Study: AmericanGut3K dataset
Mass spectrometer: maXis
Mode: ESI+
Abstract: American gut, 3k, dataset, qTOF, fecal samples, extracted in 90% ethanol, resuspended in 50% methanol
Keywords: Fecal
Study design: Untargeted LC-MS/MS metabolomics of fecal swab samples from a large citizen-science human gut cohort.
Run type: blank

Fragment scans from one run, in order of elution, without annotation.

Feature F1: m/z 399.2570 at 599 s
Ion m/z;Abundance
83.0876;7
98.9869;3
101.0949;22
124.9998;3
143.0057;3
199.0723;67
200.0764;9
225.0881;6
243.1026;5
299.1065;2
299.1606;100
300.1609;12
310.3088;3
311.2990;5
330.2125;2

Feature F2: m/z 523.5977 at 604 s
Ion m/z;Abundance
80.9498;2
85.1035;2
124.0870;9
190.0845;3
216.9195;2
218.9223;2
233.1656;2
255.8357;3
258.2861;2
270.3157;5
282.2795;4
285.2849;3
327.1998;5
351.7013;2
480.9728;2
489.2990;2
502.7967;2
509.4023;2
520.3163;2
521.3542;2
522.0097;3
523.6020;100

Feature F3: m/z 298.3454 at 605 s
Ion m/z;Abundance
90.9764;11
158.1910;7
160.0338;5
161.0160;6
175.0962;10
184.8812;5
186.2138;6
199.0734;11
204.0855;8
211.2061;4
227.1050;5
276.9948;5
280.2626;5
281.1656;7
283.1690;10
296.3310;11
298.3475;100

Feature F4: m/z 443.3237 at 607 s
Ion m/z;Abundance
87.0422;11
98.9186;9
101.0979;8
116.0079;8
118.9685;8
140.0641;8
143.0152;10
161.1219;8
199.0729;19
215.0450;9
271.9891;11
299.1611;24
300.1699;12
311.3024;12
347.3154;7
367.3023;9
383.1991;9
399.2486;100
400.2469;23
423.3250;15
427.2927;8
441.3596;9

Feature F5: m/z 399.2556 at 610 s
Ion m/z;Abundance
101.0956;25
102.1003;2
143.0097;9
199.0727;70
200.0775;4
243.0975;3
299.1625;100
300.1670;13
399.2503;64

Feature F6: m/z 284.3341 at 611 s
Ion m/z;Abundance
80.9470;13
90.9761;2
98.1050;2
116.0487;2
139.0351;2
146.0382;2
216.9195;7
217.0841;2
218.9122;2
222.0977;3
227.0283;3
240.2688;2
242.2838;3
257.0327;2
284.3313;100

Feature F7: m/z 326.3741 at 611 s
Ion m/z;Abundance
90.9779;5
95.0496;3
97.0671;4
123.1155;4
133.0869;5
138.0225;3
158.9689;7
186.2188;5
190.9076;3
249.0975;4
259.1223;5
281.0038;4
281.0859;3
281.2992;3
282.2890;3
286.9785;3
309.8992;3
310.3205;4
324.1823;5
324.3188;3
324.3628;71
326.3770;100

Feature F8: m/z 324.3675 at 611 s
Ion m/z;Abundance
82.0082;4
87.0443;13
90.9757;5
97.1026;4
98.9833;4
111.1189;3
146.0879;3
177.0534;4
181.1557;2
186.2250;10
203.1284;3
219.1041;3
280.2810;3
281.2978;4
282.2787;2
282.3280;5
287.0886;2
295.3181;2
305.0131;3
308.1758;2
322.3422;8
324.3627;100

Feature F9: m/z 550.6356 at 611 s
Ion m/z;Abundance
157.1208;9
163.1505;7
175.0600;7
225.0423;7
226.9580;7
233.1781;7
271.8876;7
281.0320;6
282.3141;6
298.3509;6
319.7486;8
371.1101;6
414.9049;6
439.2578;6
462.8866;7
494.5683;8
495.1966;8
502.2981;7
509.4017;7
536.8673;8
541.3980;7
550.6274;100

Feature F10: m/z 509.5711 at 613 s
Ion m/z;Abundance
89.0609;40
113.1084;32
115.0753;27
133.0866;56
135.0059;32
140.9086;26
161.0811;27
175.0359;32
215.1710;32
216.9228;28
273.2507;29
283.1790;58
283.2597;63
311.1712;49
343.1413;38
408.3711;32
493.3894;33
495.3961;100
500.3444;28
507.2946;32
507.3300;50
507.3739;38

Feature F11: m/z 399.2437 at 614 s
Ion m/z;Abundance
83.0870;9
101.0953;22
124.9989;3
135.0017;4
143.0112;7
199.0733;71
243.0980;4
299.1610;100
300.1668;13
310.3161;3

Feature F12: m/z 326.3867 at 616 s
Ion m/z;Abundance
87.0469;5
88.0441;5
90.9791;24
132.9861;4
158.9642;30
186.2246;9
187.2273;3
189.0524;5
190.9622;4
191.0698;5
213.9206;3
215.0750;3
216.9239;3
268.9962;5
282.2821;12
299.9854;3
310.2994;3
323.8964;4
324.2561;4
324.3173;5
324.3621;100
324.8455;4

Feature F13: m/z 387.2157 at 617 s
Ion m/z;Abundance
156.0704;25
175.9981;29
183.9501;29
198.0736;31
200.8592;19
215.1787;21
216.9185;19
218.9261;23
219.0588;22
252.9654;29
254.9659;20
261.0623;19
282.2828;24
297.2861;21
303.9844;28
311.2288;25
315.0998;26
320.8648;23
341.1869;47
342.1639;25
385.2440;71
385.2903;100

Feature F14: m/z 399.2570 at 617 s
Ion m/z;Abundance
83.0865;3
98.9839;6
101.0947;23
125.0004;3
143.0079;4
199.0732;69
200.0734;2
243.0980;5
299.1608;100
300.1639;9

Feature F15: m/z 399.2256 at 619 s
Ion m/z;Abundance
83.0866;2
84.0882;2
98.9840;3
101.0974;32
143.0086;10
199.0722;92
200.0708;3
216.9239;2
225.0878;4
243.1015;4
244.1055;2
296.2924;2
299.1613;100
300.1645;10
301.1769;3
310.3073;2
311.2928;4
327.1924;2
355.2183;2
379.3166;2

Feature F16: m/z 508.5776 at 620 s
Ion m/z;Abundance
85.1024;3
99.0471;4
126.0717;3
133.1075;4
157.1207;6
161.0804;6
162.0518;4
177.1124;8
216.9235;8
256.2996;6
284.1860;7
311.1708;5
311.2887;3
356.9426;4
393.4351;4
427.0061;3
438.2000;4
442.3008;3
443.0085;4
465.3495;3
506.4465;3
508.5813;100

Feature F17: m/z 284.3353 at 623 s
Ion m/z;Abundance
80.9470;11
82.9403;2
89.0613;2
90.9740;3
140.1554;3
147.0023;3
148.9335;3
158.9646;2
160.8308;5
201.0478;2
212.9646;2
216.9225;4
217.1038;2
240.2657;2
241.2296;2
242.2838;2
245.1228;2
266.2108;2
284.3318;100

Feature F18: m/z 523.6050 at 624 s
Ion m/z;Abundance
86.1024;2
97.0661;3
113.1287;2
124.0834;6
134.9984;2
175.1329;5
216.9247;2
242.2878;5
270.3147;3
282.3323;2
284.9764;2
299.0611;2
299.3583;3
399.2281;2
405.2257;3
444.2719;2
449.2495;3
454.9691;2
489.9337;2
520.5847;6
521.5654;2
523.6003;100

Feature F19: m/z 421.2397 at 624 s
Ion m/z;Abundance
85.1016;6
107.0713;6
120.9712;5
141.0891;10
142.0935;5
146.9822;64
177.1104;9
185.1916;6
195.1214;11
203.0447;23
205.1086;5
216.9220;18
221.0555;35
222.0573;9
255.2338;6
321.1432;100
322.1469;20
377.3167;11
405.3183;6
405.3534;7
419.2691;13
419.4437;6

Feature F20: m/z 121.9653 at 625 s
Ion m/z;Abundance
102.3938;8
121.9660;100

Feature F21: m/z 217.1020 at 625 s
Ion m/z;Abundance
80.9474;36
90.9756;19
148.9302;5
194.9506;4
217.1052;100

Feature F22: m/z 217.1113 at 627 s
Ion m/z;Abundance
80.9468;100
82.9453;18
90.9785;79
107.0839;17
213.7607;15
